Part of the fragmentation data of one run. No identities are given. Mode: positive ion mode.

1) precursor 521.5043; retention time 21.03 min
abundant (over 50%): [280.2537]
less abundant (10 to 50%): [242.2493 263.2222]
low abundance (up to 10%): [245.2058 503.4590 504.5178 184.1213]

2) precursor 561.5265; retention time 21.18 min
abundant (over 50%): [281.2166 280.1945 282.2160]
less abundant (10 to 50%): [264.1833]
low abundance (up to 10%): [265.1701 246.1529 263.1828 245.1710 247.1649 180.0022 179.2023]

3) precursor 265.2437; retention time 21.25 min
abundant (over 50%): [247.1982]
less abundant (10 to 50%): [246.1874 245.1640]
low abundance (up to 10%): [164.1057 124.0239 123.0237 151.0502 166.1082 109.0693 165.0736 150.0738 149.0732 110.1090 163.1594 96.0384 152.0457 136.1338 81.1018]

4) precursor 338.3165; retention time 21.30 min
abundant (over 50%): [320.3961 321.3875]
less abundant (10 to 50%): [212.1205 282.2150 303.3672 226.1398 265.3030]
low abundance (up to 10%): [240.1281 195.1122 296.0346 251.3172 294.2825 220.1942 200.1574 306.3372 214.2591 237.1901 171.9392]

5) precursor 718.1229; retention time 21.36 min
abundant (over 50%): [184.0734 299.2372]
low abundance (up to 10%): [133.0877 639.3865 93.9655 364.2921 169.0780 260.2885 345.7671 304.8428 257.0884 286.8615]

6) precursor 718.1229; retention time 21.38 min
abundant (over 50%): [578.4554]
less abundant (10 to 50%): [579.0779 439.1002 700.6713]
low abundance (up to 10%): [183.9530 701.5934 658.5706 657.5621 587.3063 655.6446 643.2565 438.2612 686.9883 620.2593 653.3834 682.6627 613.5383 683.3044]

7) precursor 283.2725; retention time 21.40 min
abundant (over 50%): [266.2512]
less abundant (10 to 50%): [248.2578 265.2524]
low abundance (up to 10%): [246.2457 247.2603 167.1919 166.1421 151.0515 185.2242 163.1332 227.2442 150.0624 138.0725]

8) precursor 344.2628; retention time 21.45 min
abundant (over 50%): [327.2717]
less abundant (10 to 50%): [240.2635 298.2582]
low abundance (up to 10%): [106.0355 109.0434 95.0384 255.2729 328.3071 123.0830 221.1983 81.0833 283.2643 137.1631 88.1139 125.1474 326.3753 97.1350 111.1339]

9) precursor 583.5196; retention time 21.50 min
abundant (over 50%): [443.5092]
less abundant (10 to 50%): [304.2023 565.4472 460.4907 523.3733 280.1868 485.3209 219.1826 566.4119 287.2674 486.2585 444.3389 342.2149 465.4196 341.1907 473.3197 483.4003 547.5739]

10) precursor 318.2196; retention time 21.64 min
abundant (over 50%): [301.2928 300.2490]
less abundant (10 to 50%): [282.2480 206.1626 136.1557 275.1422 208.9107 192.1933 260.2643 261.2848 283.1378 274.0527 205.2010 255.2655 203.1138]
low abundance (up to 10%): [149.0583 220.2208 174.1273]

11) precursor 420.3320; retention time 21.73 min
abundant (over 50%): [403.2870]
less abundant (10 to 50%): [171.0632 266.2386]

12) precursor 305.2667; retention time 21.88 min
abundant (over 50%): [288.2026]
less abundant (10 to 50%): [270.1989 287.2547]
low abundance (up to 10%): [204.1433 190.1875 246.1875 203.1945 260.2889 137.0174 189.1686 269.2910 259.2455 136.0319 206.2265 221.1290 235.1999 289.0379 178.1442]

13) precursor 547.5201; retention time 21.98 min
abundant (over 50%): [280.2128]
less abundant (10 to 50%): [268.2173 263.1806]
low abundance (up to 10%): [245.1646 529.3842 233.1961 530.4530 251.2654]

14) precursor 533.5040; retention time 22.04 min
abundant (over 50%): [280.2557 254.2479]
less abundant (10 to 50%): [515.5055 516.5193]
low abundance (up to 10%): [488.5698 263.2744 474.3190 473.3917 245.2659 445.5445 524.8752 237.1584 525.5161 449.4352 407.4269 497.7461 329.3790 293.1940]

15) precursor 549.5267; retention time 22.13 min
abundant (over 50%): [281.2339 282.2228]
less abundant (10 to 50%): [280.2416 269.1952 268.2205 270.2262]
low abundance (up to 10%): [264.2046 531.4520 265.1836 246.2180 263.1912 486.2020 532.4919 489.4021 247.2881 245.2233 184.1565 475.4197]

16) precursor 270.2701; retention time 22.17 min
abundant (over 50%): [253.2495 235.2078]
less abundant (10 to 50%): [252.2539]
low abundance (up to 10%): [233.1974 234.2065 235.8094 171.1295 214.2227 164.1059 151.0936 165.1057 157.0949 200.1640 150.1010 185.2167 115.0769 143.1033 254.1677]

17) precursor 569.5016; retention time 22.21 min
abundant (over 50%): [551.5620 430.8930 552.5595]
less abundant (10 to 50%): [485.2467 509.4805 269.2324 533.6321 302.2198 524.5353 435.2627 553.5441 495.5208 465.2903 379.4663 291.2614 341.1815 561.3123 283.2673]

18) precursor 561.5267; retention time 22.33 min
abundant (over 50%): [281.2117 280.1870]
less abundant (10 to 50%): [282.1931 544.4839 543.5061]
low abundance (up to 10%): [264.1770 246.2112 265.1340 263.2049 526.5222 247.2324 427.7012 501.3539 245.2097 426.7027 461.4710 294.2131 473.2812]

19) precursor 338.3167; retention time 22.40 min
abundant (over 50%): [320.2950 321.3125 296.3334 135.1188 309.1375 268.8868]

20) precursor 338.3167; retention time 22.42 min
abundant (over 50%): [320.3482 321.3330]
less abundant (10 to 50%): [303.3003 296.3575 240.0770 278.1747 254.0907]
low abundance (up to 10%): [226.1290 181.1511 251.2069 137.0917 194.0324 268.0878 239.1623 256.1914 229.1045 184.1015 275.1914]

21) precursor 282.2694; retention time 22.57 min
abundant (over 50%): [265.2241]
less abundant (10 to 50%): [247.2094 264.2623]
low abundance (up to 10%): [246.2274 245.1987 226.1851 198.1602 184.1101 167.0784 163.0848 212.1777 165.1035 149.0828 151.0812 156.1579 142.0607 166.0990 128.0070]

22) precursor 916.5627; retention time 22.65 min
abundant (over 50%): [581.2432]
less abundant (10 to 50%): [637.3074 525.1808]
low abundance (up to 10%): [393.0870 337.0223 829.8768 299.1795 597.7241 197.2207 453.2339 659.1573 832.5822 734.4415 212.8491 201.7704 290.3094 633.5673 97.8893]

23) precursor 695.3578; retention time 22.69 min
abundant (over 50%): [610.4561 677.6694]
less abundant (10 to 50%): [637.5340 597.6193 649.7324 678.6017 433.4599 429.5281 686.3423 688.7301 579.1270 575.3187 194.1230 621.7785 656.8746 660.6956 676.9525 635.6226]

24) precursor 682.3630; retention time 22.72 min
abundant (over 50%): [581.2437]
less abundant (10 to 50%): [637.3067 582.2468 525.1812 638.3098]
low abundance (up to 10%): [393.0872 526.1846]

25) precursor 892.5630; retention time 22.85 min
abundant (over 50%): [581.2440]
less abundant (10 to 50%): [637.3070 525.1817 256.2641]
low abundance (up to 10%): [393.0872 337.0241 469.1202]

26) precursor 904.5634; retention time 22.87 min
abundant (over 50%): [581.2441]
less abundant (10 to 50%): [637.3073 525.1818]
low abundance (up to 10%): [393.0874 268.2644 337.0243 469.1215 251.2386]

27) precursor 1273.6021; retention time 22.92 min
abundant (over 50%): [637.3874]
less abundant (10 to 50%): [581.3403 525.2806]
low abundance (up to 10%): [469.1786 638.4091]

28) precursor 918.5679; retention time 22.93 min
abundant (over 50%): [639.3183 638.3528]
less abundant (10 to 50%): [637.3825]
low abundance (up to 10%): [280.2037 582.3077 281.2113 583.3657 282.2109 581.2901 640.1153]

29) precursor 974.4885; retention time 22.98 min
abundant (over 50%): [637.4197 677.6174]
less abundant (10 to 50%): [656.0293 654.4155 916.9567 577.6439 646.6923]
low abundance (up to 10%): [694.3563 535.1729 659.4210 957.0605]

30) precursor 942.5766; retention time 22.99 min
abundant (over 50%): [581.2435 525.1810]
less abundant (10 to 50%): [393.0869 337.0242]
low abundance (up to 10%): [469.1186 637.3066 147.1172 239.0471 295.1096 95.0854 109.1014 189.1642 121.1013]

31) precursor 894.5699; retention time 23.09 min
abundant (over 50%): [582.2469 583.2498]
less abundant (10 to 50%): [526.1847 527.1876 581.2439 393.0873 525.1815 394.0902 493.1137 256.2641 337.0243 257.2676 338.0280]
low abundance (up to 10%): [639.3123 395.0928 659.2895 638.3094 470.1227]

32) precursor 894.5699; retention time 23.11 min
abundant (over 50%): [639.4151 638.4662]
less abundant (10 to 50%): [637.4911]
low abundance (up to 10%): [582.4036 583.3630 659.3889 256.3010]

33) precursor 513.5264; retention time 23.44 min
abundant (over 50%): [257.2674 256.2640 258.2703]
low abundance (up to 10%): [507.9143 278.2946 315.7247 179.0081 136.9448]

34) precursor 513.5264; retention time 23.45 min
abundant (over 50%): [257.2639 258.2402 256.2752]

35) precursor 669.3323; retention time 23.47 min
abundant (over 50%): [369.1834 613.2701 557.2078]
less abundant (10 to 50%): [669.3327 313.1206 181.0266 283.1100]
low abundance (up to 10%): [245.0945 501.1453 227.0474 383.1989 189.0317 353.1889 339.1732 297.1261 327.1364 239.0485 257.0581]

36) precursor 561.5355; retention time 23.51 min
abundant (over 50%): [306.2496]
less abundant (10 to 50%): [433.8838 543.5011 544.5160 256.2648 289.3139 282.2497]
low abundance (up to 10%): [503.3065 281.2532 501.4415 305.3823 271.3025 280.2100 545.4131 476.0570 525.4275 390.4583 224.1919]

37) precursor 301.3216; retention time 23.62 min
abundant (over 50%): [283.2352 284.3106 271.2401]
less abundant (10 to 50%): [143.0372 187.1778 267.1676]
low abundance (up to 10%): [238.1680 245.1922 273.3350 135.0821 259.1253 257.2292 232.0979 113.0818 109.1273 140.1830 255.0688 148.9370]

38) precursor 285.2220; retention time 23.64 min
abundant (over 50%): [123.0536 225.1004 267.1580 243.1201]
less abundant (10 to 50%): [197.0067 146.9846 189.0517 211.1888 169.0815 155.0591 268.1641]
low abundance (up to 10%): [201.1027 83.0962 213.1570 183.1283 241.1609 226.1154 171.1654]

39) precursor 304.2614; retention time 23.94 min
abundant (over 50%): [287.1850]
less abundant (10 to 50%): [269.2115 286.2744]
low abundance (up to 10%): [189.1538 203.1653 191.0974 149.0089 245.2738 234.1278 217.2320 165.0955 259.2882 177.1949 205.2280 218.2538 192.0854 136.0326 220.2263]

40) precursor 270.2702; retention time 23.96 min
abundant (over 50%): [253.2439]
less abundant (10 to 50%): [235.2463 252.2102]
low abundance (up to 10%): [233.2313 217.1978 116.1000 97.1333 197.2112 135.0862 224.2655]

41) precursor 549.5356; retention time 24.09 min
abundant (over 50%): [282.2763 268.2574]
less abundant (10 to 50%): [532.4728]
low abundance (up to 10%): [531.5154 184.0193 294.3327 491.4565 265.2700 256.2223 503.3542 489.3628 295.2601 513.3547 541.2873]

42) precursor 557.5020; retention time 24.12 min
abundant (over 50%): [290.2667 548.9588 539.5074 540.5044]
less abundant (10 to 50%): [549.6585 541.5466 522.5596 279.0920 302.3199 363.3190 473.4942 499.4265]
low abundance (up to 10%): [485.3963 471.5640 417.4872 525.4243 313.3430 523.7650]

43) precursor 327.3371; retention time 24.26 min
abundant (over 50%): [309.2355 250.9575]
less abundant (10 to 50%): [310.3065 267.1401 271.2278 299.3527 282.2922 255.2119 174.9523 268.2783]
low abundance (up to 10%): [281.2101 253.2993 283.2899 291.1596 249.2618 233.1898 294.9598 221.1713]

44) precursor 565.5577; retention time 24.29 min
abundant (over 50%): [283.2735 284.2465 282.2782]
low abundance (up to 10%): [266.3022 248.2273 265.3288 267.2371 247.2264]

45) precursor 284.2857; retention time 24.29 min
abundant (over 50%): [267.2763 249.2526]
less abundant (10 to 50%): [266.2776 248.2826]
low abundance (up to 10%): [247.2831 214.2725 228.2135 199.2505 213.1919 165.1266 200.1736 150.1239 151.0974 164.1132 179.1460 171.1504 157.1121 185.1890]

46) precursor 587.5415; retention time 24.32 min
abundant (over 50%): [305.7661 370.1734 305.2642 290.2065 306.2624]
less abundant (10 to 50%): [105.9233 293.2633 483.2083 205.2279 110.8995 311.8733 140.0911]

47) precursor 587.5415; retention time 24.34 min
abundant (over 50%): [306.2955]
less abundant (10 to 50%): [569.5425 289.1905 446.3891 570.4768 446.9895]
low abundance (up to 10%): [271.2191 370.2129 455.4626 529.5661 499.3773 579.1578 434.2071 495.3928 576.5390 305.2627 527.5037 541.4457]

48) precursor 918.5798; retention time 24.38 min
abundant (over 50%): [581.2434]
less abundant (10 to 50%): [637.3063 525.1811]
low abundance (up to 10%): [393.0867 282.2795 337.0242 469.1192]

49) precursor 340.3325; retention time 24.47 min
abundant (over 50%): [322.2619 267.3029]
less abundant (10 to 50%): [323.2889 298.2935 260.9309 171.9917]
low abundance (up to 10%): [95.0568 217.1907 276.2791 284.0503 256.1682 237.2532 195.1408 308.3296 239.1281 193.8547 324.2334 330.7530]

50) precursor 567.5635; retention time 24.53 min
abundant (over 50%): [284.2882 283.3029 549.4500]
less abundant (10 to 50%): [495.4675 286.3597 507.4279 550.4930 423.3926 493.5057]
low abundance (up to 10%): [426.0486 523.5299 477.5204 435.4895 529.4296 377.2670 223.0552 509.4463 426.9349]

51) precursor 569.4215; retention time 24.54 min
abundant (over 50%): [288.2374]
less abundant (10 to 50%): [551.4504 497.4531 285.3294 552.4758 509.4630]
low abundance (up to 10%): [533.4819 284.2226 353.3940 481.5096 561.3942 495.4163 560.4079 479.4706 283.1838 209.0942 513.0275 548.3703]

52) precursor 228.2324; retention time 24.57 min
abundant (over 50%): [211.1203]
less abundant (10 to 50%): [193.1763 210.1710 88.0334]
low abundance (up to 10%): [102.0702 144.1271 191.1649 83.0065 114.0094 116.0617 129.0676 165.0800 157.1373 158.0766 101.0962 127.9921 130.1309 136.1649]

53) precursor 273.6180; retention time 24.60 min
abundant (over 50%): [255.2866]
less abundant (10 to 50%): [189.2281 244.2015 176.1824 245.1594 257.2733 231.0343 135.0948 179.1864 232.1860 197.1147 228.1188 149.1076 202.0428 173.1199 162.1187 203.1733 114.0834]

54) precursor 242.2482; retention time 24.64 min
abundant (over 50%): [225.1666]
less abundant (10 to 50%): [207.1690 224.2293 206.2154]
low abundance (up to 10%): [88.0135 143.0516 102.1034 200.1146 171.1432 111.1180 95.0979 186.1390 144.1878 172.1337 85.1107 101.0917 129.0826 81.0023]

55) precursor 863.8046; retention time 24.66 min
abundant (over 50%): [846.7385 678.6355 803.8242 681.7365 757.5322 664.7023 845.5668]
less abundant (10 to 50%): [713.0469 776.6451 659.6025 711.8300 788.7571 549.4313 567.4564 778.1321 723.7180 835.2728 831.5118]

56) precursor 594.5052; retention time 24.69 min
abundant (over 50%): [313.2361 346.2087]
less abundant (10 to 50%): [344.1934 282.2796 263.2374 280.2639 362.2041 245.2268]
low abundance (up to 10%): [264.1818 248.0992 234.0836 265.2529 257.1742 247.2428 109.1012 95.0854 149.1325 184.1696]

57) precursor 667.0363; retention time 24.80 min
abundant (over 50%): [526.2629 386.2234]
less abundant (10 to 50%): [385.2335 384.2621 649.5726 607.6298]
low abundance (up to 10%): [299.1754 648.4720 650.5474 478.6572 184.0398 623.5853 436.4237 609.5228 658.4131 606.7572 537.3659 630.6058]

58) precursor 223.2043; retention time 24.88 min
abundant (over 50%): [205.1731]
less abundant (10 to 50%): [135.1199 149.0764]
low abundance (up to 10%): [123.1108 109.1170 125.0357 110.9885 97.1290 165.1654 81.1151 121.0698 137.0248 207.0107 139.1403 163.1744 177.0811 141.1678 69.0992]

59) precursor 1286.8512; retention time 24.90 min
abundant (over 50%): [891.1131 1268.9180 1201.6869 1214.8589 1061.1046 1242.2058 1232.9346 1170.9663 1226.7377 1269.6517 1184.9707]
less abundant (10 to 50%): [933.5324 919.7625 1030.6995 992.2485 606.3854 759.6673 812.6876]

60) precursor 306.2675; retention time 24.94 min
abundant (over 50%): [289.2428]
less abundant (10 to 50%): [271.1830]
low abundance (up to 10%): [288.3134 205.2030 208.1707 250.2092 191.1231 261.2077 194.1833 247.2152 222.1543 236.2951 210.0702 179.1339 207.1487 163.1267 177.0441 147.0539]

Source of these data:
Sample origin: Homo sapiens
MS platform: LTQ Orbitrap Velos
Method: lipidomics, positive mode
Material: Calu-3 2B4 cells
Treatment: MERS-CoV delta16 mutant infection
Time: 24 hours
Project: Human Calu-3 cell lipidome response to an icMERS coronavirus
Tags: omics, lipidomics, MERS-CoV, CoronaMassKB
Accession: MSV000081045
